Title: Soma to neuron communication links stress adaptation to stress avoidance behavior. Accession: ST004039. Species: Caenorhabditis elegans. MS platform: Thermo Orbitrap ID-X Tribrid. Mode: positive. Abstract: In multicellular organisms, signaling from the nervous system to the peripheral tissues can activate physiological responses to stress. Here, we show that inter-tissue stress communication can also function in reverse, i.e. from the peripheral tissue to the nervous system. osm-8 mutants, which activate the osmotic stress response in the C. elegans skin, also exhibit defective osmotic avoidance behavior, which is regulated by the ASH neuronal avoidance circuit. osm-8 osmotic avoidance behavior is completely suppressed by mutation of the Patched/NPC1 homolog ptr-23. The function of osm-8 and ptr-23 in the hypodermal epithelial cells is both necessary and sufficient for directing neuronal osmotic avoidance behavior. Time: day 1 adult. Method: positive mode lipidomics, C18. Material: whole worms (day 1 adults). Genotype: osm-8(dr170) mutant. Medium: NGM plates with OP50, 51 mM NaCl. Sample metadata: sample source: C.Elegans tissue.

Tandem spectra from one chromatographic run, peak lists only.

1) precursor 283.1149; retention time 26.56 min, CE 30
mz,intensity
104.992,100
283.116,48
181.083,37
57.082,28

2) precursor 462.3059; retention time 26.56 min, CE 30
mz,intensity
88.112,100
99.044,54
65.411,52
136.518,48
290.020,45

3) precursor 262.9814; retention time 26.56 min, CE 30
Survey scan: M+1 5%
mz,intensity
104.992,100
164.921,60
132.139,54
142.939,25
168.979,23

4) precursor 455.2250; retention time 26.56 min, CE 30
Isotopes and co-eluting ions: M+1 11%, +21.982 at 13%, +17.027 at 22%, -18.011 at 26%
mz,intensity
181.543,100
59.060,94
100.012,94
142.506,90
112.870,87

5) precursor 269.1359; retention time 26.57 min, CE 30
mz,intensity
104.992,100
269.137,14
186.996,10
167.918,5

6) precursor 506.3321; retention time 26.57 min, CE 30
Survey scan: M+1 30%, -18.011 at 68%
mz,intensity
88.112,100
177.988,80
137.096,73
82.085,66

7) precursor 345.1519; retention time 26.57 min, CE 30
mz,intensity
104.992,100
262.979,37
59.060,33
137.056,25

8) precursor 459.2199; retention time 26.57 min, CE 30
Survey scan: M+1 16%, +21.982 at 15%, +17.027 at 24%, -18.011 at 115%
mz,intensity
432.364,100
105.123,96
68.906,95
76.964,95
252.033,91
50.049,87

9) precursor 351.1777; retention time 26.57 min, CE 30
mz,intensity
186.995,100
351.179,100
104.992,79
146.001,68
338.013,68
100.010,68
166.840,68
184.900,68
343.922,61

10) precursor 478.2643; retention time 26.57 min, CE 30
mz,intensity
88.112,100
71.142,92
62.564,83
60.817,79
64.844,74
72.807,72
209.342,71

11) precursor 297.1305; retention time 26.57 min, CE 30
mz,intensity
297.131,100
193.064,67
285.134,59
216.999,58

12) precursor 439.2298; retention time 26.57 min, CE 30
mz,intensity
232.282,100
412.650,95
204.929,94
60.512,88
104.525,86
95.353,85

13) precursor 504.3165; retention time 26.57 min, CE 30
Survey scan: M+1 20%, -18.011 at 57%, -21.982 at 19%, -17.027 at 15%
mz,intensity
88.112,100
387.219,64
74.096,61
272.160,60
160.130,55

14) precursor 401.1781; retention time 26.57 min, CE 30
mz,intensity
123.042,100
103.679,91
52.853,88
161.413,84
162.578,78
51.833,76

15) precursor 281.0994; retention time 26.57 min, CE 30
mz,intensity
104.992,100
281.101,29
130.845,20

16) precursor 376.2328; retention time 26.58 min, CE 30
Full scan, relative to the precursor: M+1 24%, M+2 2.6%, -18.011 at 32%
mz,intensity
88.112,100
59.060,68
113.060,51
264.037,44

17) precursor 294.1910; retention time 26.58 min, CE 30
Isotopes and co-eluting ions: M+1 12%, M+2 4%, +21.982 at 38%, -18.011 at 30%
mz,intensity
258.655,100
77.524,95
64.056,89
57.988,88
73.997,86

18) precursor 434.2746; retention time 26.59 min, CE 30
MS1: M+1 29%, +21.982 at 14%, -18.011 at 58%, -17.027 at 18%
mz,intensity
88.112,100
59.060,71
155.017,59
317.864,57
66.009,56
300.772,56
204.213,50
336.020,50

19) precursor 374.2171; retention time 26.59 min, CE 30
mz,intensity
88.112,100
59.060,55
88.034,43
146.134,42

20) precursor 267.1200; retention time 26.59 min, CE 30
mz,intensity
267.121,100
123.080,46
147.095,44
80.086,41
254.729,41

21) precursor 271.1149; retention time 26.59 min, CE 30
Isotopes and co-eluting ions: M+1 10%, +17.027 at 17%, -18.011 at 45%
mz,intensity
102.549,100
85.713,84
83.407,84
85.111,82
110.575,77
122.735,74

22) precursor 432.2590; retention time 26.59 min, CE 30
mz,intensity
88.112,100
59.061,54
60.509,44
58.397,43
67.190,41
159.391,40
93.606,40
74.338,39
151.786,38
66.646,37

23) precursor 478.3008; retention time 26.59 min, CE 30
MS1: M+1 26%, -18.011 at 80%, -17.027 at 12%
mz,intensity
59.060,100
95.197,94
112.256,93
200.665,93
168.316,92
89.847,88
61.522,84
89.548,83

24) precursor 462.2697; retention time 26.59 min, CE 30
mz,intensity
88.112,100
69.473,67
226.624,63
59.539,62
62.078,61
78.141,56
123.190,55
86.074,55

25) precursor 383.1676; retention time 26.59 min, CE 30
mz,intensity
164.112,100
106.089,97
123.042,96

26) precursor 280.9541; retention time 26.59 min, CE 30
mz,intensity
104.992,100
65.967,14
127.961,14
256.955,12

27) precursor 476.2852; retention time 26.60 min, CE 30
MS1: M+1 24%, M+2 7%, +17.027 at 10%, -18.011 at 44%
mz,intensity
50.701,100
60.253,100
388.652,95
98.804,94
183.254,93
109.821,85

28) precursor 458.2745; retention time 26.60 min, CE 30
mz,intensity
121.021,100
145.481,97
77.294,87

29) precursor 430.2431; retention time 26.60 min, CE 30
mz,intensity
88.112,100
138.539,69
70.751,60

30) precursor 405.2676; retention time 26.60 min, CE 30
mz,intensity
59.060,100
164.921,67
88.112,46
90.120,45
122.852,43
63.935,41

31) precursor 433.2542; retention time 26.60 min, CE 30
mz,intensity
59.060,100
229.599,28
89.589,28
75.662,27
100.159,25
114.691,24

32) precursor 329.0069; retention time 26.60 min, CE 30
mz,intensity
104.992,100
255.121,58
212.170,41

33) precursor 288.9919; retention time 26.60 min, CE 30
mz,intensity
206.989,100
64.977,92
153.674,72
53.046,71
104.707,70
56.205,66

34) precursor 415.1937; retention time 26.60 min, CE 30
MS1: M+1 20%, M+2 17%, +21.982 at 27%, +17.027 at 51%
mz,intensity
59.060,100
119.085,72
407.872,66
121.528,58
239.599,54
119.451,53
59.349,52

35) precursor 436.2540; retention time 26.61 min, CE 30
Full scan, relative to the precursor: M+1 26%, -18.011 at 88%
mz,intensity
222.024,100
59.060,86
114.093,83
149.024,78
57.931,75

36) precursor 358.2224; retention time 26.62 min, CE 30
mz,intensity
151.395,100
117.239,89

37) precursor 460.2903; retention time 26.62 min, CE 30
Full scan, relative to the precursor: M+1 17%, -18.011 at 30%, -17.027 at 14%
mz,intensity
56.474,100
88.112,92
59.061,90
65.875,88
179.486,77
70.538,75
119.171,74

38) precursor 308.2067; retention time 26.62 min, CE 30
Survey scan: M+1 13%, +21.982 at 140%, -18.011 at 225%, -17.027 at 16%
mz,intensity
132.378,100
112.402,83
256.399,83

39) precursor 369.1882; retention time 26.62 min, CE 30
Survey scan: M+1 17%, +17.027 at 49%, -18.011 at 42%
mz,intensity
209.077,100
245.301,77
50.017,64
59.948,59

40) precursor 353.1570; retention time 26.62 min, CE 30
mz,intensity
353.156,100
57.275,82
294.530,78
54.408,67
103.704,66
297.250,63
311.314,62
70.337,58
65.283,56

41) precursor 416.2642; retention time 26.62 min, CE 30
mz,intensity
88.112,100
59.060,91
236.225,82
58.090,78
303.675,73
376.079,72

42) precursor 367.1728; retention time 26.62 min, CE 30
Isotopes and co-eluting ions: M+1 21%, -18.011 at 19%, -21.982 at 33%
mz,intensity
111.290,100
127.272,92
331.091,87
167.835,83
312.304,79

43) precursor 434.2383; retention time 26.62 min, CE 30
mz,intensity
59.060,100
88.112,79
67.047,49
385.923,45
141.130,45
366.933,44
206.798,40

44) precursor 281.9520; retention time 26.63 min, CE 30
mz,intensity
104.992,100
65.636,18
109.102,18
238.711,18
134.969,16

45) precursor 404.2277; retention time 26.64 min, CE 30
mz,intensity
88.112,100
99.044,38
131.845,31
81.086,30
71.977,30
393.872,30
77.049,29
332.243,29
87.987,27

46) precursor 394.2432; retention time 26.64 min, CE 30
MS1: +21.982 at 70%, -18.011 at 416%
mz,intensity
125.316,100
206.455,97
150.398,95
61.357,91
315.898,89

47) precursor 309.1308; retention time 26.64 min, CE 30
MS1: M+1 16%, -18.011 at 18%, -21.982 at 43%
mz,intensity
309.131,100
179.250,48
55.261,43

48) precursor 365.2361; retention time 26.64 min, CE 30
mz,intensity
309.435,100
64.069,95
220.423,85

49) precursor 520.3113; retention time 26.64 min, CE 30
mz,intensity
79.013,100
62.862,96
255.044,95
109.347,84
176.761,83
59.465,80
67.785,80
104.557,77

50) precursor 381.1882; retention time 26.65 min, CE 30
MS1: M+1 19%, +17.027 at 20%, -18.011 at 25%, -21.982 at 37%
mz,intensity
381.188,100
59.061,92
127.009,74
115.861,73

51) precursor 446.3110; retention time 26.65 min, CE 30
mz,intensity
88.112,100
212.823,44
395.654,36
333.126,34
155.858,33
184.126,33
215.003,32

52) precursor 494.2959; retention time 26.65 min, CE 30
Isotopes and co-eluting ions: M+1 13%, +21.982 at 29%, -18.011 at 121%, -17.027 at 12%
mz,intensity
230.598,100
112.046,95
101.060,90
66.657,88
139.065,86
178.283,85
63.591,81

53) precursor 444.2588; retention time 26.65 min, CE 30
mz,intensity
88.112,100
124.050,66
304.310,58
312.957,57
282.822,55
54.014,54

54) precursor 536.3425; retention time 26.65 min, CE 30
mz,intensity
258.866,100
318.042,95
245.657,95
65.781,86
86.827,80
79.480,77

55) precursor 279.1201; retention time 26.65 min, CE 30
mz,intensity
149.023,100
279.121,49

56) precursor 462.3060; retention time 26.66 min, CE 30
mz,intensity
88.112,100
59.060,56
302.577,51
51.635,43
99.953,40
85.168,39
57.209,38
74.256,36

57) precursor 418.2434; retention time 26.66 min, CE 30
mz,intensity
88.112,100
59.060,76
50.463,49
62.056,41
87.659,36

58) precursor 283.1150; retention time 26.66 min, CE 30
mz,intensity
104.992,100
57.050,44
192.150,37

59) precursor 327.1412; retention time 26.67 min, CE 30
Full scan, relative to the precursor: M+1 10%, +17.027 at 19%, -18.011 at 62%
mz,intensity
173.094,100
58.977,91
117.062,90
76.037,85
234.296,82
245.192,81

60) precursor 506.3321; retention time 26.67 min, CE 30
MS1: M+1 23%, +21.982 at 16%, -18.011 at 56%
mz,intensity
99.044,100
88.111,97
85.946,83
96.085,82

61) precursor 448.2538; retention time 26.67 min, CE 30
mz,intensity
88.112,100
59.060,37
113.059,34
52.957,26

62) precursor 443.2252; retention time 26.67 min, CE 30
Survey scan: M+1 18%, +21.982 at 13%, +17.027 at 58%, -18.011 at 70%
mz,intensity
335.915,100
284.226,97
103.600,97
76.615,96
51.742,95
91.650,94
101.519,93

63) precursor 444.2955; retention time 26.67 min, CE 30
mz,intensity
88.112,100
344.852,62
86.117,55
412.096,54
147.927,53
190.805,50
95.966,49

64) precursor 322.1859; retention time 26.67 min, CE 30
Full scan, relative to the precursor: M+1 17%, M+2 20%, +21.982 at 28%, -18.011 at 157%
mz,intensity
130.041,100
199.856,92
98.988,90
253.757,84

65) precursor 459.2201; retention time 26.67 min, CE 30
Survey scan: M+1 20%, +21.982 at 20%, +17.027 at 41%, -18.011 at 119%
mz,intensity
59.060,100
402.699,48
78.074,46
374.266,43

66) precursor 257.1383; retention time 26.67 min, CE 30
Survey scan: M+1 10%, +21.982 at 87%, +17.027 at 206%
mz,intensity
239.128,100
142.837,96
53.972,90
77.964,77

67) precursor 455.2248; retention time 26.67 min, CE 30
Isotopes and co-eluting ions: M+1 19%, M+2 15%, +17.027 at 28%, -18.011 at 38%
mz,intensity
106.674,100
154.409,99
80.582,96
58.710,95
83.331,94
92.905,90

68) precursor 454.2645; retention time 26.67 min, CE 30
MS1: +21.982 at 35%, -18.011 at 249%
mz,intensity
58.449,100
74.569,80
229.753,80
194.158,75

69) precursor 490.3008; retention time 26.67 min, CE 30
mz,intensity
59.060,100
88.112,93
86.121,66
251.936,66
188.211,55

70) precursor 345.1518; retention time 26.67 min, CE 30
mz,intensity
59.060,100
104.992,94
88.112,56
262.981,51
123.042,47
342.027,47
165.055,43
137.927,42

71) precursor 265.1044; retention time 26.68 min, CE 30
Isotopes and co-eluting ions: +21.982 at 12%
mz,intensity
265.105,100
254.757,43
181.951,33

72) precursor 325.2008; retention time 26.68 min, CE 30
mz,intensity
262.888,100
123.080,100
55.012,93
89.091,82
209.074,82
57.936,77

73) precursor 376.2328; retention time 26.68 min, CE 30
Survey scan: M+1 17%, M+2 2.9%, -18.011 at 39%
mz,intensity
88.112,100
97.065,67
169.086,65
59.061,62
123.080,60
158.819,44

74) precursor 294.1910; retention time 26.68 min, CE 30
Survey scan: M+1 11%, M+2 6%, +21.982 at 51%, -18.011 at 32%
mz,intensity
249.683,100
85.717,94
110.342,90
272.878,90
